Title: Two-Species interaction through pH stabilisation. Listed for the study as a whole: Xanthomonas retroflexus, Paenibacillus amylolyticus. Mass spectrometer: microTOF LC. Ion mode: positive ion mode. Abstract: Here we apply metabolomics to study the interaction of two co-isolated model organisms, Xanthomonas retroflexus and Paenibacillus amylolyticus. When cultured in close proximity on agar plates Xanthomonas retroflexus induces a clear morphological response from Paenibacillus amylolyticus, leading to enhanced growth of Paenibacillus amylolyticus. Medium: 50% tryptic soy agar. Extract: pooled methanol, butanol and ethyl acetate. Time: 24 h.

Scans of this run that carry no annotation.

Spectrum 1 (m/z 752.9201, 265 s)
195.116[42]
197.134[41]
211.149[48]
263.144[610]
264.147[92]
308.200[56]
360.195[999]
361.198[213]

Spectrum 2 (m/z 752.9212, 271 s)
263.144[564]
264.147[84]
308.200[64]
360.195[999]
361.198[210]
638.354[40]

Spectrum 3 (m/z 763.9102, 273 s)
183.155[106]
211.148[132]
263.144[439]
264.146[77]
308.201[44]
360.196[999]
361.197[210]
527.802[44]
707.399[108]
707.895[138]
708.402[44]

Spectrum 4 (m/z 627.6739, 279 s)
136.083[691]
137.083[137]
155.088[135]
169.138[438]
181.103[608]
183.155[108]
197.131[243]
211.150[137]
227.104[56]
230.113[100]
231.174[277]
232.176[62]
240.101[60]
241.085[91]
258.109[204]
264.140[121]
275.107[313]
280.166[105]
292.133[999]
293.136[96]
310.214[143]
326.167[95]
336.207[74]
355.172[59]
376.163[58]
393.223[123]
394.230[55]
404.153[68]
410.251[127]
411.254[61]
421.176[411]
422.175[83]
467.276[64]
510.812[58]
511.313[55]
617.294[59]

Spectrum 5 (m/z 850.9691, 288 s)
169.139[472]
170.143[45]
183.155[195]
197.133[104]
211.150[288]
231.176[477]
232.178[61]
310.214[82]
324.232[149]
338.138[520]
339.141[88]
367.237[55]
409.211[611]
410.218[97]
437.206[999]
438.209[209]
441.308[279]
442.310[55]
461.272[85]
461.771[64]
496.810[49]
510.806[61]
511.308[47]
517.814[70]
518.316[45]
550.288[282]
551.292[70]
559.332[45]
607.312[104]
615.876[93]
616.378[59]
616.854[83]
630.845[94]
631.346[62]
683.403[48]
711.399[59]

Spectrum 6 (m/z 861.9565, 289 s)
169.140[813]
183.155[354]
197.132[233]
211.150[420]
231.175[584]
232.178[86]
241.090[116]
310.211[130]
324.232[154]
338.138[677]
339.141[145]
409.211[719]
410.218[122]
424.216[118]
437.205[999]
438.209[312]
441.307[322]
442.309[83]
500.290[231]
550.289[298]
551.296[105]
607.310[125]
616.860[106]
630.849[91]
635.827[83]
649.821[141]
650.320[174]
740.891[105]
741.402[113]
741.941[169]
742.453[114]
754.891[192]
755.390[155]
755.897[117]
812.448[129]
812.960[105]

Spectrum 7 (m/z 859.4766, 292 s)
169.139[524]
170.140[81]
183.155[166]
197.132[190]
211.150[389]
231.176[459]
232.180[76]
310.213[123]
324.230[169]
338.138[735]
367.237[82]
409.211[428]
410.221[112]
437.206[999]
438.210[199]
441.307[284]
442.312[89]
463.292[79]
500.292[131]
517.816[74]
550.284[205]
595.826[78]
607.311[110]
630.845[78]
649.817[242]
650.324[92]
651.864[100]
652.373[84]
740.900[89]
741.389[103]
741.945[101]
742.450[80]
754.898[158]
755.393[164]
812.451[113]
812.959[88]

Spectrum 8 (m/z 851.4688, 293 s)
169.140[373]
183.154[173]
197.133[122]
211.149[315]
231.176[450]
232.177[69]
241.089[43]
310.211[74]
324.232[133]
338.137[601]
339.140[87]
367.235[60]
409.211[545]
410.219[111]
437.205[999]
438.210[209]
441.308[289]
442.314[65]
461.271[86]
461.774[66]
503.815[47]
508.781[43]
510.807[57]
517.813[52]
518.318[44]
522.291[47]
550.287[207]
551.292[83]
559.337[45]
607.311[90]
615.874[49]
616.374[47]
616.856[43]
630.843[52]
683.405[45]
711.397[62]

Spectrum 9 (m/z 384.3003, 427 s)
105.077[196]
124.116[52]
133.073[999]
134.074[120]
170.124[125]
198.118[131]
223.079[49]
338.308[628]
339.313[176]

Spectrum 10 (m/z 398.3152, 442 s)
128.079[50]
138.135[108]
156.071[40]
166.128[60]
184.139[240]
212.131[53]
352.324[999]
353.326[204]

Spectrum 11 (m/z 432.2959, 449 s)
172.118[121]
200.111[113]
218.123[490]
219.126[85]
246.119[83]
386.307[999]
387.311[270]

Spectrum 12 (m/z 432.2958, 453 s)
172.117[193]
200.111[157]
218.122[480]
219.125[74]
246.115[118]
386.306[999]
387.310[297]

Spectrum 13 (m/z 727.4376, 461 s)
727.465[999]

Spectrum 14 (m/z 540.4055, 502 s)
123.123[90]
283.268[437]
284.275[78]
340.325[999]
341.328[250]
366.336[89]

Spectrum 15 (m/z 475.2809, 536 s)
251.051[974]
252.052[133]
307.113[999]
308.117[161]
363.174[634]
364.178[141]

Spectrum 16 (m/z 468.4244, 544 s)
102.099[72]
311.298[719]
312.303[140]
328.323[235]
329.323[73]
368.356[999]
369.357[265]
394.364[48]

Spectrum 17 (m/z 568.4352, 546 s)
102.100[66]
123.123[75]
311.299[333]
312.300[78]
368.355[999]
369.358[233]
394.371[52]

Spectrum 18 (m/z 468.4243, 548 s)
102.099[55]
311.298[831]
312.301[190]
328.324[219]
329.327[63]
368.355[999]
369.357[286]
370.356[68]

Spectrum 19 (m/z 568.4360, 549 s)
102.100[48]
123.125[45]
311.299[382]
312.299[74]
368.356[999]
369.357[190]
370.360[47]
394.370[61]

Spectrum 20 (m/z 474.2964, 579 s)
250.068[309]
251.065[58]
306.128[635]
307.125[76]
362.190[999]
363.193[210]
418.254[77]

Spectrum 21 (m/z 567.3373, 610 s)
157.107[258]
219.180[224]
249.130[45]
251.148[167]
282.281[54]
291.130[43]
292.192[47]
307.207[250]
308.206[56]
310.316[42]
363.272[999]
364.272[134]
511.264[74]
513.376[94]

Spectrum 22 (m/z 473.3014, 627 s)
249.072[285]
305.134[468]
306.137[91]
361.195[999]
362.197[203]
417.258[107]

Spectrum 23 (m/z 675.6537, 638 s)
149.139[48]
163.153[42]
198.190[46]
268.268[51]
303.308[195]
304.311[45]
321.317[365]
322.322[69]
338.345[999]
339.348[212]

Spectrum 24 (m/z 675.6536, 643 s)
149.139[47]
177.169[47]
212.201[44]
240.239[44]
254.255[42]
268.266[75]
299.261[43]
303.308[252]
304.312[65]
321.319[382]
322.321[94]
338.344[999]
339.348[311]
535.472[100]
537.489[73]

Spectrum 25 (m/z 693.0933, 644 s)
223.068[899]
225.050[539]
234.151[773]
299.067[733]
300.065[507]
301.063[551]
344.979[559]
355.072[519]
357.065[483]
400.981[551]
402.986[928]
416.038[555]
417.035[713]
419.987[507]
420.991[987]
551.508[999]
552.505[686]

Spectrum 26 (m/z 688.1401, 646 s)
149.051[226]
167.060[104]
207.034[123]
223.069[549]
224.064[150]
225.048[402]
226.050[139]
239.099[114]
267.005[327]
268.004[77]
268.999[56]
281.056[200]
282.054[84]
285.014[639]
286.014[187]
287.012[134]
297.083[59]
299.065[305]
300.065[136]
301.063[124]
341.019[418]
342.022[166]
343.014[197]
355.073[999]
356.072[361]
357.071[301]
358.067[57]
359.032[692]
360.032[295]
361.027[152]
371.103[82]
373.091[70]
400.983[70]
418.995[60]
429.095[99]
430.090[59]

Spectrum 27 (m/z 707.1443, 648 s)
223.069[373]
224.068[222]
225.054[250]
226.048[145]
227.043[141]
267.006[145]
268.996[92]
281.057[263]
282.057[155]
283.051[284]
285.011[297]
286.015[220]
287.013[188]
288.014[107]
297.082[112]
299.063[385]
300.067[262]
301.063[255]
302.061[119]
341.017[124]
342.020[159]
343.024[166]
355.072[891]
356.074[694]
357.071[999]
358.066[281]
359.034[315]
360.032[297]
361.027[381]
362.031[143]
373.092[94]
429.090[85]
430.085[111]
431.088[191]

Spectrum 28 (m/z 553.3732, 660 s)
385.204[265]
551.375[999]

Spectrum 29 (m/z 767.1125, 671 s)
149.052[458]
167.060[270]
221.086[367]
223.068[711]
225.053[436]
226.049[343]
239.100[289]
281.056[284]
282.056[270]
285.014[333]
286.014[245]
299.064[761]
300.066[540]
301.064[342]
302.061[327]
346.976[239]
355.071[717]
356.066[455]
357.069[706]
400.984[814]
401.985[813]
402.984[783]
403.980[260]
415.037[539]
416.039[381]
417.035[431]
418.996[808]
419.998[635]
420.993[999]
421.991[413]
475.002[269]
476.006[366]
477.000[564]
490.054[335]
491.050[551]
492.053[231]

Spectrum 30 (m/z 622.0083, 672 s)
331.955[199]
351.967[193]
393.972[277]
455.980[299]
457.980[187]
475.990[320]
477.989[477]
540.008[999]
558.012[334]

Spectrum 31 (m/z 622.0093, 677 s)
269.943[167]
289.951[171]
331.956[228]
393.971[206]
413.979[265]
415.968[255]
455.988[350]
475.997[296]
477.988[532]
540.005[999]
558.013[235]

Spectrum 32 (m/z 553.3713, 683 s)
263.201[76]
313.185[999]
314.185[216]
315.183[68]
550.631[243]
551.375[93]
551.631[118]

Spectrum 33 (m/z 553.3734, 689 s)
263.201[57]
313.184[999]
314.187[166]
315.181[42]
550.629[101]
551.634[50]

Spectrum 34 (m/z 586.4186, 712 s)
306.129[93]
362.188[112]
418.252[304]
419.254[72]
474.313[999]
475.314[249]
530.377[232]
531.383[142]

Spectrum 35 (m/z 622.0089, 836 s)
125.997[71]
186.968[44]
204.980[44]
245.941[60]
247.934[58]
267.944[68]
269.940[134]
274.936[46]
287.951[92]
289.948[102]
290.933[102]
291.938[70]
309.957[101]
311.955[57]
329.958[76]
331.957[195]
333.952[66]
349.964[58]
351.963[108]
352.952[57]
353.956[61]
373.966[69]
391.976[53]
393.971[324]
395.971[47]
413.974[244]
414.960[51]
415.974[185]
455.985[260]
457.983[52]
475.993[282]
477.989[461]
478.992[54]
540.005[999]
541.008[146]
558.018[320]
